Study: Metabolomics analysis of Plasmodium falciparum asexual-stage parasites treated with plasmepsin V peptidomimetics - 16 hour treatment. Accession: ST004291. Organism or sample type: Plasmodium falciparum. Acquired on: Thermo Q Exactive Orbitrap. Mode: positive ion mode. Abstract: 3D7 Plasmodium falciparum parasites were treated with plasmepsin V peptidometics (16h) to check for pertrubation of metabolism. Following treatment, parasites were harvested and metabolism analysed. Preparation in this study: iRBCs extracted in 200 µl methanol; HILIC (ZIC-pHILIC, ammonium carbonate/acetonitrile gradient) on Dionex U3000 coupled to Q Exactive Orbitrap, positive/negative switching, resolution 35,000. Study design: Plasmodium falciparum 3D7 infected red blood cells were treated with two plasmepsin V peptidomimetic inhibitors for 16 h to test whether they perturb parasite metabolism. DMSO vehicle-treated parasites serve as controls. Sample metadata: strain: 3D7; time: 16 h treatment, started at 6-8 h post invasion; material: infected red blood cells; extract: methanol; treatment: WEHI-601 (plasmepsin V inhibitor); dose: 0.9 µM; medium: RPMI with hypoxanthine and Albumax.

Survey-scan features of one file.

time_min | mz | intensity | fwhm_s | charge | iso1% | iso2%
7.87 | 296.918 | 7.8e5 | 111 | - | - | -
7.87 | 380.900 | 5.1e5 | 104 | 1 | 7 | -
7.95 | 128.953 | 6.2e6 | 117 | 1 | 2 | -
7.95 | 168.946 | 2.1e6 | 111 | 1 | 2 | 1
7.95 | 234.917 | 1.8e6 | 109 | 1 | 3 | 2
7.95 | 274.910 | 1.1e6 | 104 | - | - | -
7.95 | 340.881 | 7.1e5 | 110 | 1 | 6 | -
7.97 | 318.899 | 7.6e5 | 110 | - | - | -
8.14 | 232.154 | 1.1e6 | 14 | 1 | 12 | -
8.20 | 263.138 | 5.1e5 | 20 | 1 | 15 | -
8.28 | 247.144 | 1.5e7 | 12 | 1 | 15 | 1
8.28 | 188.070 | 1.0e6 | 13 | 1 | 12 | -
8.52 | 220.118 | 1.2e6 | 16 | 1 | 11 | -
9.10 | 218.138 | 8.3e6 | 15 | 1 | 12 | 1
9.10 | 345.086 | 5.1e5 | 16 | - | - | -
9.11 | 136.062 | 5.1e5 | 15 | - | - | -
9.19 | 130.159 | 1.2e6 | 48 | 1 | 10 | -
9.26 | 241.154 | 4.8e6 | 15 | 1 | 13 | 1
9.37 | 229.154 | 3.1e6 | 15 | 1 | 13 | -
9.72 | 417.197 | 5.8e5 | 18 | 1 | 22 | -
9.73 | 120.081 | 1.1e6 | 16 | - | - | -
9.75 | 166.086 | 8.3e6 | 17 | 1 | 9 | -
9.78 | 276.101 | 1.1e6 | 15 | 1 | 16 | -
9.78 | 224.128 | 6.6e5 | 15 | 1 | 9 | -
9.81 | 137.063 | 1.1e6 | 7 | - | - | -
9.81 | 137.031 | 7.5e5 | 10 | - | - | -
9.81 | 154.072 | 6.9e5 | 16 | - | - | -
9.81 | 349.264 | 4.5e5 | 41 | - | - | -
9.82 | 302.124 | 2.0e6 | 12 | 1 | 20 | -
9.82 | 182.103 | 1.5e6 | 16 | - | - | -
9.82 | 137.025 | 7.2e5 | 8 | - | - | -
9.86 | 137.046 | 1.6e8 | 15 | 1 | 6 | -
9.86 | 159.027 | 1.7e7 | 20 | 1 | 5 | -
9.86 | 181.009 | 9.5e5 | 12 | - | - | -
9.87 | 295.066 | 1.5e7 | 13 | 1 | 11 | 1
9.87 | 273.084 | 5.2e6 | 11 | 1 | 13 | -
9.87 | 138.043 | 2.6e6 | 14 | - | - | -
9.87 | 262.164 | 2.0e6 | 18 | 1 | 14 | -
9.87 | 119.035 | 8.8e5 | 14 | - | - | -
9.87 | 202.991 | 4.9e5 | 11 | - | - | -
9.89 | 137.037 | 7.7e5 | 9 | 1 | 11 | -
9.90 | 137.003 | 5.0e5 | 15 | - | - | -
9.92 | 137.060 | 7.2e5 | 12 | - | - | -
9.93 | 137.027 | 6.2e5 | 5 | - | - | -
9.97 | 397.126 | 3.1e6 | 15 | 1 | 16 | -
9.97 | 375.144 | 2.3e6 | 15 | 1 | 16 | 4
9.97 | 383.138 | 5.6e5 | 14 | - | - | -
10.00 | 268.140 | 6.0e5 | 15 | - | - | -
10.04 | 323.062 | 1.0e6 | 38 | - | - | -
10.07 | 389.033 | 5.1e5 | 31 | - | - | -
10.09 | 194.117 | 6.6e5 | 104 | - | - | -
10.12 | 144.102 | 5.6e6 | 14 | 1 | 7 | -
10.12 | 214.090 | 8.9e5 | 32 | - | - | -
10.12 | 239.007 | 6.5e5 | 5 | - | - | -
10.12 | 149.023 | 5.1e5 | 22 | - | - | -
10.17 | 234.077 | 2.3e6 | 21 | - | - | -
10.20 | 472.175 | 5.2e5 | 34 | - | - | -
10.21 | 86.096 | 8.6e5 | 6 | - | - | -
10.21 | 171.113 | 4.5e5 | 164 | - | - | -
10.23 | 130.050 | 3.3e6 | 15 | 1 | 7 | -
10.23 | 440.250 | 8.0e5 | 23 | - | - | -
10.24 | 154.084 | 8.2e5 | 6 | - | - | -
10.24 | 239.153 | 7.7e5 | 14 | - | - | -
10.32 | 132.102 | 1.3e7 | 15 | 1 | 7 | -
10.32 | 86.096 | 1.4e6 | 11 | - | - | -
10.32 | 239.058 | 9.0e5 | 5 | - | - | -
10.34 | 204.123 | 5.7e7 | 15 | 1 | 10 | 1
10.34 | 261.087 | 4.2e7 | 41 | 1 | 9 | 4
10.34 | 283.069 | 4.4e6 | 43 | 1 | 9 | 3
10.34 | 272.106 | 5.2e5 | 10 | - | - | -
10.34 | 277.062 | 4.4e5 | 7 | - | - | -
10.35 | 370.200 | 1.9e7 | 12 | 1 | 17 | 4
10.35 | 543.150 | 1.8e6 | 11 | 1 | 21 | -
10.38 | 239.002 | 8.3e5 | 9 | - | - | -
10.40 | 803.229 | 1.4e6 | 8 | - | - | -
10.40 | 1063.309 | 1.1e6 | 6 | 1 | 41 | -
10.40 | 299.137 | 5.8e5 | 12 | - | - | -
10.41 | 781.247 | 3.2e6 | 18 | 1 | 38 | -
10.41 | 510.177 | 9.2e5 | 5 | - | - | -
10.41 | 453.844 | 4.8e5 | 9 | - | - | -
10.41 | 662.198 | 4.6e5 | 9 | - | - | -
10.43 | 521.168 | 3.5e6 | 22 | 1 | 23 | -
10.43 | 88.075 | 5.0e5 | 8 | - | - | -
10.44 | 770.255 | 9.3e5 | 5 | - | - | -
10.44 | 502.187 | 8.7e5 | 19 | - | - | -
10.46 | 239.203 | 1.4e6 | 17 | - | - | -
10.46 | 1041.328 | 6.9e5 | 5 | - | - | -
10.46 | 749.273 | 6.9e5 | 5 | - | - | -
10.46 | 349.264 | 4.4e5 | 8 | - | - | -
10.46 | 867.323 | 4.3e5 | 5 | - | - | -
10.47 | 239.138 | 1.7e6 | 12 | - | - | -
10.47 | 477.091 | 5.8e5 | 5 | - | - | -
10.47 | 878.312 | 5.4e5 | 4 | - | - | -
10.49 | 450.193 | 3.6e6 | 23 | 1 | 23 | 18
10.49 | 618.235 | 2.7e6 | 15 | 2 | 73 | -
10.49 | 284.163 | 2.5e6 | 32 | - | - | -
10.49 | 629.225 | 1.4e6 | 15 | 2 | 68 | -
10.49 | 1019.344 | 8.1e5 | 13 | - | - | -
10.49 | 608.244 | 5.4e5 | 8 | - | - | -
10.49 | 119.300 | 5.1e5 | 14 | - | - | -
